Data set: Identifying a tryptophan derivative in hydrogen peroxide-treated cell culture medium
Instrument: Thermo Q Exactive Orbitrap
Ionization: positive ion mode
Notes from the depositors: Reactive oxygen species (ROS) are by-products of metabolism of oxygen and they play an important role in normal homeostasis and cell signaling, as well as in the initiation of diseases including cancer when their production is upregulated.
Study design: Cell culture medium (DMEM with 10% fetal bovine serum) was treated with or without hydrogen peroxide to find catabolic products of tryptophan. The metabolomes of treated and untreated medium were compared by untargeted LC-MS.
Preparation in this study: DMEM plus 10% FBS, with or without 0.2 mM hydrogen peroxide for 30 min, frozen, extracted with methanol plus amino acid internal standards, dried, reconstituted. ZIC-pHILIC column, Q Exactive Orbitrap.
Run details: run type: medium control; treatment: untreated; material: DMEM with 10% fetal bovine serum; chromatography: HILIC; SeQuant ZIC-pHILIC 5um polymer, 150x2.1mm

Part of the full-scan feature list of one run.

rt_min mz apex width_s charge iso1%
3.20 89.071 8.8e4 10 - -
3.20 144.102 8.0e4 9 - -
3.20 295.056 6.8e4 12 - -
3.20 123.117 6.5e4 27 - -
3.20 190.122 5.2e4 8 - -
3.20 202.180 5.0e4 9 - -
3.20 182.117 4.9e4 17 - -
3.20 232.133 4.3e4 8 - -
3.22 282.072 2.8e5 13 - -
3.22 171.190 1.6e5 13 - -
3.22 155.106 1.0e5 24 - -
3.22 203.085 7.1e4 8 - -
3.22 253.046 6.9e4 13 - -
3.22 276.180 5.8e4 16 - -
3.22 289.248 4.6e4 6 - -
3.24 279.169 2.1e5 10 - -
3.24 277.127 1.2e5 12 - -
3.24 207.112 8.5e4 10 - -
3.24 179.127 8.3e4 14 - -
3.24 176.070 7.8e4 10 - -
3.24 280.175 7.5e4 14 - -
3.24 450.320 5.8e4 10 - -
3.24 444.403 3.6e4 9 - -
3.26 209.138 2.7e5 9 - -
3.26 226.164 1.3e5 8 - -
3.26 371.227 8.7e4 6 - -
3.26 115.087 7.1e4 9 - -
3.26 240.232 6.9e4 9 - -
3.26 371.253 6.3e4 6 - -
3.26 400.243 6.2e4 45 - -
3.26 217.118 6.0e4 8 - -
3.28 117.091 1.5e5 9 - -
3.28 136.087 7.0e4 20 - -
3.28 243.170 5.8e4 10 - -
3.28 416.372 5.0e4 10 - -
3.28 364.190 4.8e4 21 - -
3.28 157.097 3.9e4 24 - -
3.31 179.064 3.7e5 13 - -
3.31 172.133 3.0e5 18 - -
3.31 194.096 1.8e5 7 - -
3.31 211.144 1.4e5 11 - -
3.31 247.153 1.3e5 9 - -
3.31 164.074 1.1e5 10 - -
3.31 194.153 8.5e4 19 - -
3.31 211.123 8.3e4 17 - -
3.31 224.073 7.8e4 7 - -
3.31 248.127 7.2e4 7 - -
3.31 135.117 6.7e4 17 - -
3.31 229.118 6.0e4 7 - -
3.31 326.216 5.9e4 5 - -
3.31 165.102 5.3e4 10 - -
3.31 236.128 5.2e4 12 - -
3.31 314.180 4.2e4 5 - -
3.33 165.031 4.0e5 8 - -
3.33 230.175 4.0e5 8 - -
3.33 327.200 3.8e5 9 1 14
3.33 245.185 3.6e5 9 - -
3.33 212.164 2.9e5 8 - -
3.33 142.097 2.8e5 8 - -
3.33 167.107 2.1e5 13 - -
3.33 182.057 1.8e5 8 - -
3.33 184.108 1.6e5 8 - -
3.33 186.112 1.6e5 10 - -
3.33 128.107 1.5e5 9 - -
3.33 348.310 1.5e5 16 - -
3.33 135.102 1.3e5 9 - -
3.33 185.117 1.3e5 13 - -
3.33 256.096 9.4e4 15 - -
3.33 256.706 9.0e4 16 - -
3.33 131.118 8.8e4 9 - -
3.33 268.174 8.8e4 13 - -
3.33 115.076 7.8e4 24 - -
3.33 238.035 7.5e4 13 - -
3.33 232.154 7.0e4 14 - -
3.33 114.055 6.0e4 11 - -
3.33 249.133 5.5e4 9 - -
3.33 265.111 5.4e4 9 - -
3.36 187.107 2.3e5 8 - -
3.36 262.164 2.2e5 9 - -
3.36 156.102 2.0e5 9 - -
3.36 215.127 1.4e5 12 - -
3.36 197.117 1.4e5 12 - -
3.36 265.154 1.2e5 9 - -
3.36 111.117 1.2e5 9 - -
3.36 387.718 1.1e5 8 - -
3.36 270.111 1.0e5 13 - -
3.36 315.263 7.0e4 6 - -
3.36 229.086 6.7e4 12 - -
3.36 342.238 6.0e4 8 - -
3.36 266.159 5.8e4 8 - -
3.36 257.149 5.5e4 18 - -
3.36 283.153 5.1e4 10 - -
3.36 228.123 4.6e4 25 - -
3.36 309.190 4.2e4 6 - -
3.39 198.148 3.9e5 5 - -
3.39 215.139 3.7e5 8 - -
3.39 279.149 3.7e5 5 - -
3.39 216.159 3.3e5 8 - -
3.39 202.086 3.2e5 6 - -
3.39 282.136 3.1e5 8 - -
3.39 276.122 2.7e5 6 - -
3.39 326.197 2.2e5 8 - -
3.39 282.171 2.1e5 6 - -
3.39 201.112 2.1e5 8 - -
3.39 323.169 1.9e5 8 - -
3.39 251.148 1.8e5 6 - -
3.39 340.196 1.7e5 8 - -
3.39 265.129 1.7e5 9 - -
3.39 206.084 1.6e5 6 - -
3.39 388.216 1.5e5 8 - -
3.39 229.154 1.3e5 9 - -
3.39 111.092 1.3e5 11 - -
3.39 219.112 1.2e5 12 - -
3.39 366.144 1.2e5 9 - -
3.39 230.149 1.1e5 5 - -
3.39 282.190 1.1e5 8 - -
3.39 208.096 1.0e5 11 - -
3.39 199.096 1.0e5 9 - -
3.39 233.138 9.9e4 8 - -
3.39 165.091 9.7e4 9 - -
3.39 234.133 9.2e4 6 - -
3.39 360.133 9.2e4 6 - -
3.39 227.127 9.1e4 32 - -
3.39 297.101 8.9e4 6 - -
3.39 201.159 8.8e4 12 - -
3.39 219.122 8.4e4 6 - -
3.39 173.128 8.2e4 8 - -
3.39 171.101 7.9e4 8 - -
3.39 281.174 7.9e4 8 - -
3.39 245.137 7.9e4 6 - -
3.39 221.138 7.7e4 8 - -
3.39 141.091 7.1e4 25 - -
3.39 153.091 7.1e4 28 - -
3.39 260.148 6.9e4 9 - -
3.39 290.159 6.3e4 6 - -
3.39 111.081 6.2e4 15 - -
3.39 243.122 6.0e4 6 - -
3.39 151.112 5.7e4 13 - -
3.39 200.128 5.7e4 13 - -
3.39 128.071 5.6e4 12 - -
3.39 303.522 5.6e4 11 - -
3.39 212.139 5.4e4 6 - -
3.39 216.122 5.3e4 12 - -
3.39 244.154 5.3e4 16 - -
3.39 213.112 5.2e4 15 - -
3.39 198.112 5.0e4 16 - -
3.39 285.133 4.9e4 20 - -
3.39 225.112 4.6e4 8 - -
3.39 83.050 4.5e4 9 - -
3.39 210.112 4.4e4 11 - -
3.39 453.342 4.4e4 8 - -
3.39 166.050 4.1e4 18 - -
3.39 111.044 3.7e4 22 - -
3.39 87.045 3.4e4 16 - -
3.41 279.143 4.5e5 18 1 13
3.41 239.082 4.1e5 6 - -
3.41 231.170 3.3e5 6 - -
3.41 256.101 2.6e5 6 - -
3.41 187.144 2.4e5 16 - -
3.41 261.130 2.1e5 6 - -
3.41 296.169 1.9e5 21 - -
3.41 116.071 1.8e5 11 - -
3.41 261.068 1.6e5 6 - -
3.41 204.122 1.5e5 13 - -
3.41 342.263 9.9e4 8 - -
3.41 107.049 9.0e4 8 - -
3.41 238.107 8.9e4 8 - -
3.41 196.096 8.2e4 13 - -
3.41 158.117 8.0e4 16 - -
3.41 364.196 7.6e4 8 - -
3.41 172.097 7.6e4 8 - -
3.41 120.081 7.0e4 13 - -
3.41 236.149 6.1e4 14 - -
3.41 192.123 5.9e4 21 - -
3.41 151.123 5.1e4 9 - -
3.41 184.133 4.9e4 27 - -
3.41 187.096 3.8e4 19 - -
3.44 298.273 1.5e5 28 - -
3.44 212.038 1.2e5 35 - -
3.44 166.086 1.1e5 17 - -
3.44 239.213 9.2e4 10 - -
3.44 194.084 7.0e4 50 - -
3.44 202.143 5.8e4 41 - -
3.44 256.246 5.6e4 8 - -
3.44 191.091 5.4e4 20 - -
3.44 161.074 5.0e4 20 - -
3.44 154.086 3.5e4 56 - -
3.46 354.144 2.9e5 30 1 21
3.46 369.351 1.6e5 21 1 33
3.46 123.040 1.2e5 48 - -
3.46 102.092 5.2e4 58 - -
3.48 139.050 6.4e4 78 - -
3.48 212.020 5.9e4 15 - -
3.48 113.108 4.5e4 77 - -
3.51 160.133 5.3e4 15 - -
3.53 263.081 9.1e4 17 - -
3.55 174.112 4.3e5 25 - -
3.55 173.074 3.4e5 12 - -
3.55 300.991 2.0e5 17 1 22
3.55 136.076 1.1e5 12 - -
